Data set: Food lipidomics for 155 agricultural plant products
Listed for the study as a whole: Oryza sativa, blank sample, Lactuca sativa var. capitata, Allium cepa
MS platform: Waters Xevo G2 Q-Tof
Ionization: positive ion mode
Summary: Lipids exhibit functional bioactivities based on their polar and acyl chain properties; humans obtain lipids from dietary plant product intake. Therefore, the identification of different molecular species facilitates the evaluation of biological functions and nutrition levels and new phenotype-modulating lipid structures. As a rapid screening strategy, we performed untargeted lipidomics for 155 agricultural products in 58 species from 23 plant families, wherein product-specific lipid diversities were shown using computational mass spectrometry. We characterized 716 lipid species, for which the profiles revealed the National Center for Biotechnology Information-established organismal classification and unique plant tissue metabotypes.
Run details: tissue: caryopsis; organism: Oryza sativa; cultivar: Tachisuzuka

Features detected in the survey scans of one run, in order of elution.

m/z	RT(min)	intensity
910.7725	7.92	1.9e3
188.9591	7.92	1.5e3
754.6865	7.92	1.1e3
939.7785	7.92	8.1e2
969.7891	7.92	6.5e2
970.8491	7.95	8.7e2
952.7841	7.95	6.8e2
830.7206	7.95	6.6e2
950.8216	7.97	1.2e3
780.7206	7.97	1.0e3
947.8399	8.00	9.7e2
974.8507	8.04	1.5e3
697.6324	8.04	1.0e3
888.7577	8.06	1.7e3
915.8007	8.06	1.4e3
948.7857	8.06	1.3e3
399.3436	8.06	1.2e3
708.6156	8.06	1.2e3
833.7548	8.06	1.0e3
848.7363	8.06	1.0e3
972.8536	8.06	7.7e2
708.6494	8.06	6.4e2
205.0822	8.06	6.0e2
169.0860	8.10	9.1e2
928.8069	8.10	6.0e2
427.3777	8.12	1.4e3
193.1452	8.12	8.0e2
239.1316	8.14	8.6e2
209.1223	8.14	6.9e2
944.8052	8.15	1.9e3
251.1829	8.15	1.8e3
769.7068	8.15	1.8e3
279.1572	8.15	1.8e3
926.7674	8.15	7.2e2
693.6186	8.17	8.8e2
752.6810	8.17	6.8e2
1000.8530	8.20	1.7e3
941.7963	8.20	1.6e3
970.8183	8.20	8.0e2
953.8254	8.27	1.5e3
1014.8594	8.27	1.5e3
988.6153	8.27	9.9e2
919.6936	8.27	9.4e2
950.8046	8.34	9.4e2
444.4055	8.34	7.2e2
195.1255	8.37	7.7e2
129.1024	8.41	1.2e3
427.3725	8.43	1.2e3
929.8251	8.47	1.5e3
960.8241	8.47	9.7e2
873.2330	8.50	1.9e3
947.8253	8.50	6.6e2
956.8187	8.54	8.8e2
881.7380	8.57	1.8e3
901.2742	8.57	9.8e2
956.8544	8.57	6.4e2
955.8379	8.61	1.5e3
986.8445	8.61	1.0e3
897.8278	8.61	6.9e2
971.8311	8.61	6.0e2
190.9582	8.64	1.4e3
921.7086	8.67	1.5e3
228.1947	8.74	1.3e3
850.0079	8.78	1.3e3
895.7187	8.81	1.7e3
931.8291	8.85	1.6e3
964.6613	8.85	1.5e3
858.7723	8.85	1.5e3
962.8339	8.85	8.8e2
956.8262	8.95	1.1e3
985.8492	8.95	1.1e3
195.1222	8.95	9.8e2
1042.6759	8.95	6.5e2
1018.9044	8.98	9.9e2
989.8471	8.98	8.8e2
251.1836	9.02	1.4e3
955.8563	9.02	9.4e2
420.3225	9.02	6.4e2
169.0868	9.05	1.2e3
371.3141	9.05	8.1e2
692.6382	9.05	7.0e2
279.1596	9.08	1.3e3
690.6377	9.08	9.2e2
171.1484	9.08	8.7e2
873.7740	9.08	8.0e2
193.1430	9.08	7.8e2
981.8829	9.12	1.3e3
427.3809	9.12	9.9e2
188.9567	9.15	1.4e3
1001.8652	9.15	6.8e2
934.8393	9.19	1.1e3
961.8657	9.19	6.6e2
948.8353	9.22	1.4e3
933.8628	9.22	6.6e2
900.8231	9.29	1.1e3
988.8730	9.29	6.3e2
991.8615	9.29	6.0e2
392.2838	9.33	1.5e3
977.8618	9.33	9.1e2
838.7777	9.33	8.3e2
986.8750	9.36	8.8e2
399.3425	9.36	7.2e2
228.1968	9.39	1.3e3
810.7681	9.39	8.2e2
207.1609	9.39	7.4e2
251.1919	9.43	1.5e3
984.8903	9.43	7.4e2
129.1052	9.43	7.1e2
930.0335	9.43	6.8e2
227.1294	9.45	8.4e2
1058.9272	9.48	1.3e3
985.8891	9.48	7.5e2
999.8587	9.51	1.3e3
183.1039	9.51	1.2e3
972.8989	9.51	7.4e2
149.0241	9.55	1.3e3
420.3152	9.55	9.5e2
1002.8976	9.55	7.6e2
449.3361	9.55	6.8e2
279.1593	9.56	1.4e3
169.0913	9.56	7.1e2
872.7667	9.56	6.4e2
107.0684	9.56	5.9e2
395.3678	9.59	1.2e3
708.6571	9.59	1.1e3
957.8427	9.59	7.8e2
195.1225	9.59	6.8e2
857.7549	9.59	6.6e2
371.3167	9.59	6.4e2
900.7900	9.61	1.8e3
228.2016	9.61	1.1e3
980.8629	9.61	9.7e2
1009.8860	9.61	9.3e2
898.7815	9.61	8.8e2
994.8864	9.63	1.5e3
874.7758	9.63	1.2e3
420.3251	9.63	1.1e3
880.6996	9.63	6.8e2
193.1462	9.66	1.3e3
949.8766	9.66	1.2e3
267.1471	9.66	6.3e2
1073.0249	9.69	8.5e2
444.4055	9.72	7.1e2
961.8727	9.75	9.7e2
893.8023	9.75	9.1e2
978.8680	9.75	8.0e2
211.1340	9.79	1.0e3
876.8083	9.79	8.2e2
1074.0071	9.79	7.0e2
927.7758	9.79	6.1e2
251.1869	9.82	1.7e3
1001.8813	9.84	1.7e3
1000.8853	9.84	1.3e3
1046.9292	9.87	1.5e3
1047.9213	9.87	9.2e2
449.3434	9.87	6.8e2
149.0215	9.89	1.5e3
427.3853	9.89	1.3e3
399.3447	9.89	8.8e2
237.1700	9.89	6.0e2
968.8625	9.90	1.1e3
913.7876	9.90	6.8e2
279.1618	9.92	1.3e3
894.8413	9.92	7.3e2
900.7813	9.92	6.9e2
188.9578	9.93	1.2e3
151.0965	9.93	1.1e3
409.3838	9.93	9.2e2
1072.9684	9.94	1.2e3
902.7909	9.94	7.7e2
151.0988	9.94	7.6e2
183.0999	9.94	6.6e2
338.3404	9.94	6.1e2
694.6824	9.96	6.7e2
1027.9105	9.97	1.1e3
1073.9399	9.97	8.3e2
979.7879	9.97	6.8e2
279.1564	9.99	1.7e3
211.1361	9.99	7.5e2
1000.9171	10.00	6.7e2
207.1648	10.00	6.4e2
978.7957	10.01	1.8e3
195.1214	10.01	7.6e2
185.1161	10.01	7.0e2
1026.9074	10.02	9.2e2
1072.9464	10.02	9.0e2
371.3119	10.02	7.8e2
985.8756	10.02	7.4e2
205.0870	10.02	6.2e2
920.8512	10.03	1.9e3
682.6415	10.03	1.5e3
171.1481	10.03	1.3e3
193.1466	10.03	7.8e2
694.6494	10.04	1.0e3
183.1033	10.04	7.2e2
195.1269	10.04	6.9e2
900.7985	10.05	1.3e3
171.1515	10.05	1.2e3
383.3657	10.05	1.1e3
420.3127	10.05	1.1e3
